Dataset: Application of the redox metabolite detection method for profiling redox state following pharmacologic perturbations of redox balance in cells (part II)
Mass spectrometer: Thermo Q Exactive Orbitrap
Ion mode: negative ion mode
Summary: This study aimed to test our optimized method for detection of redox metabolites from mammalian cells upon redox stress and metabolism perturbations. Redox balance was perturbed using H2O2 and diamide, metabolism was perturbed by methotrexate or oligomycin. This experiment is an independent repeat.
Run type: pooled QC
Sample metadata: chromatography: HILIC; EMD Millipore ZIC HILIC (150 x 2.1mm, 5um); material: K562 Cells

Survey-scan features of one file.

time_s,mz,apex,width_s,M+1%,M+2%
440,398.048,6.7e4,25,-,-
440,113.061,6.5e4,26,-,-
442,332.076,1.7e5,17,22,-
443,87.009,6.5e5,41,-,-
443,101.024,5.1e5,67,-,-
443,275.041,2.6e5,16,14,-
443,229.959,2.3e5,16,-,-
443,394.076,2.1e5,13,22,-
443,185.969,1.7e5,15,-,-
443,265.057,1.2e5,13,-,-
443,594.212,7.9e4,11,33,-
443,292.083,7.3e4,11,-,-
443,86.033,6.3e4,39,-,-
443,427.087,6.0e4,17,-,-
443,620.006,5.7e4,14,-,-
443,595.098,5.7e4,9,-,-
444,350.078,1.8e5,11,-,-
444,311.116,1.4e5,8,-,-
444,369.085,6.7e4,11,-,-
444,421.117,5.7e4,9,-,-
445,202.049,1.0e6,19,10,-
445,354.084,8.3e5,12,16,-
445,99.009,8.2e5,28,-,-
445,351.075,7.6e5,12,13,5
445,372.095,6.9e5,11,16,-
445,168.078,5.0e5,13,10,-
445,586.180,2.4e5,10,29,-
445,171.030,2.0e5,15,-,-
445,242.041,2.0e5,22,-,-
445,370.946,1.5e5,12,-,-
445,157.087,1.4e5,111,-,-
445,215.020,1.3e5,15,-,-
445,392.061,1.3e5,14,26,-
445,332.136,1.3e5,9,-,-
445,355.053,1.2e5,18,6,-
445,320.076,1.1e5,11,-,-
445,360.106,1.1e5,9,-,-
445,342.095,1.0e5,11,-,-
445,158.127,1.0e5,115,-,-
445,303.036,7.7e4,18,-,-
445,236.024,7.7e4,17,-,-
445,575.113,7.5e4,14,-,-
445,199.134,7.4e4,76,-,-
445,317.975,6.9e4,10,-,-
445,338.046,6.8e4,13,-,-
445,212.076,6.4e4,24,-,-
445,300.026,6.4e4,14,-,-
445,124.988,6.3e4,37,-,-
445,366.086,5.9e4,6,-,-
445,154.088,5.7e4,43,-,-
445,361.141,5.6e4,7,-,-
446,405.105,4.6e5,14,21,-
446,391.155,3.5e5,13,16,38
446,371.111,8.6e4,13,-,-
447,190.094,9.7e5,15,-,-
447,179.056,9.0e5,13,20,10
447,204.088,3.5e5,13,-,-
447,186.087,3.4e5,15,-,-
447,163.040,2.3e5,15,-,-
447,180.075,1.7e5,15,-,-
447,189.077,1.4e5,15,-,-
447,180.073,1.4e5,15,-,-
447,227.104,1.0e5,38,-,-
447,300.040,9.9e4,11,-,-
447,119.050,9.7e4,15,-,-
447,608.162,7.7e4,12,-,-
447,595.118,7.5e4,12,-,-
447,389.143,7.2e4,7,-,-
447,350.089,7.2e4,14,-,-
447,309.101,6.6e4,10,-,-
447,399.098,6.6e4,11,-,-
447,293.052,6.6e4,15,-,-
447,146.025,6.4e4,24,-,-
447,564.185,6.3e4,9,52,-
447,308.013,6.0e4,5,-,-
447,189.091,5.9e4,13,-,-
447,220.047,5.8e4,15,-,-
449,219.032,6.8e5,11,-,-
449,265.074,6.6e5,7,6,-
449,297.047,6.0e5,13,11,5
449,305.033,2.3e5,9,-,-
449,264.078,2.1e5,7,11,19
449,279.036,1.9e5,11,-,-
449,374.997,1.1e5,13,-,-
449,302.065,8.4e4,13,-,-
449,253.002,8.3e4,8,-,-
449,339.003,7.1e4,8,-,-
449,179.035,6.8e4,15,-,-
451,149.046,9.9e5,15,-,-
451,118.015,7.8e4,78,-,-
451,199.991,6.1e4,74,-,-
453,341.073,2.2e5,14,-,-
453,212.024,1.9e5,15,-,-
453,393.093,8.7e4,18,-,-
456,90.971,2.0e5,111,-,-
456,152.981,1.1e5,46,-,-
456,129.025,6.4e4,13,-,-
458,94.993,1.3e5,115,-,-
458,369.008,9.6e4,15,-,-
458,170.028,8.4e4,102,-,-
458,387.019,6.8e4,20,-,-
458,341.172,6.0e4,10,-,-
460,99.009,6.7e5,11,-,-
460,323.063,1.2e5,29,-,-
460,283.069,1.1e5,16,-,-
462,222.099,2.5e5,12,-,-
462,290.125,5.6e4,9,-,-
464,145.014,4.1e5,72,-,-
464,348.030,1.8e5,50,-,-
464,293.069,1.1e5,15,-,-
464,384.098,5.9e4,39,-,-
465,383.048,9.9e5,84,-,-
466,85.030,9.4e5,28,-,-
466,91.022,7.6e5,37,-,-
466,259.005,4.3e5,11,6,7
466,162.041,2.2e5,50,-,-
466,233.030,1.3e5,18,-,-
466,398.059,7.4e4,20,-,-
466,199.098,6.8e4,15,-,-
466,130.999,5.8e4,37,-,-
468,227.079,5.9e4,11,-,-
469,101.024,9.1e5,6,5,-
469,99.009,8.4e5,13,6,-
469,254.698,3.9e5,12,29,-
469,383.115,2.0e5,13,20,-
469,168.082,1.5e5,117,-,-
469,384.051,1.4e5,71,29,-
469,151.996,9.8e4,11,-,-
469,207.034,7.9e4,37,-,-
469,852.089,5.9e4,9,-,-
471,226.997,1.0e6,29,-,-
471,87.009,9.1e5,28,-,-
471,130.015,8.9e5,17,-,-
471,403.556,8.0e5,14,25,-
471,173.093,7.7e5,15,10,-
471,808.124,6.0e5,13,32,12
471,175.025,4.0e5,28,-,-
471,116.929,2.4e5,89,-,-
471,131.035,2.1e5,20,-,-
471,364.053,2.1e5,37,19,-
471,132.030,1.9e5,15,-,-
471,191.039,1.5e5,30,-,-
471,253.093,1.1e5,13,-,-
471,830.103,9.3e4,15,-,-
471,283.030,8.8e4,19,-,-
471,137.987,6.8e4,24,-,-
471,347.110,6.7e4,11,-,-
471,284.039,6.3e4,14,-,-
471,259.046,5.9e4,17,-,-
471,196.029,5.7e4,30,-,-
471,383.067,5.7e4,11,11,-
472,366.110,8.0e5,12,-,-
472,379.070,4.9e5,22,-,-
472,401.058,3.2e5,81,17,29
473,136.033,7.3e5,9,-,-
473,353.073,4.1e5,15,14,-
473,143.035,4.0e5,17,-,-
473,228.994,3.8e5,22,-,-
473,215.033,3.8e5,13,-,-
473,153.017,3.2e5,20,-,-
473,370.100,2.9e5,12,17,-
473,148.033,1.9e5,69,-,-
473,378.074,1.6e5,21,-,-
473,217.030,1.5e5,13,-,-
473,242.052,1.5e5,10,-,-
473,95.014,1.4e5,20,-,-
473,394.081,1.4e5,15,7,18
473,371.084,1.4e5,13,-,-
473,176.020,1.1e5,56,-,-
473,397.080,1.0e5,15,-,-
473,196.075,1.0e5,11,-,-
473,353.157,7.3e4,10,-,-
473,354.068,7.0e4,16,-,-
473,263.041,6.3e4,16,-,-
473,326.014,5.9e4,13,-,-
473,360.131,5.9e4,10,-,-
475,112.988,5.7e5,93,-,-
475,315.094,5.7e5,11,11,-
475,161.046,4.6e5,20,-,-
475,102.056,3.7e5,9,-,-
475,382.064,3.0e5,18,-,-
475,135.024,1.5e5,15,-,-
475,200.068,1.5e5,13,-,-
475,380.073,7.2e4,17,-,-
475,404.045,7.2e4,9,-,-
475,116.035,6.3e4,26,-,-
475,324.058,5.8e4,16,-,-
475,146.025,5.7e4,17,-,-
477,365.993,6.1e5,24,15,-
477,458.903,3.2e5,31,-,-
477,460.901,1.7e5,28,-,-
477,125.024,1.2e5,22,-,-
477,344.103,1.1e5,8,-,-
477,357.048,1.0e5,23,7,-
477,72.993,9.9e4,59,-,-
477,386.035,9.4e4,29,-,-
477,395.995,6.3e4,16,-,-
479,290.088,6.5e5,12,12,-
479,164.039,5.1e5,13,-,-
479,322.083,4.6e5,12,-,-
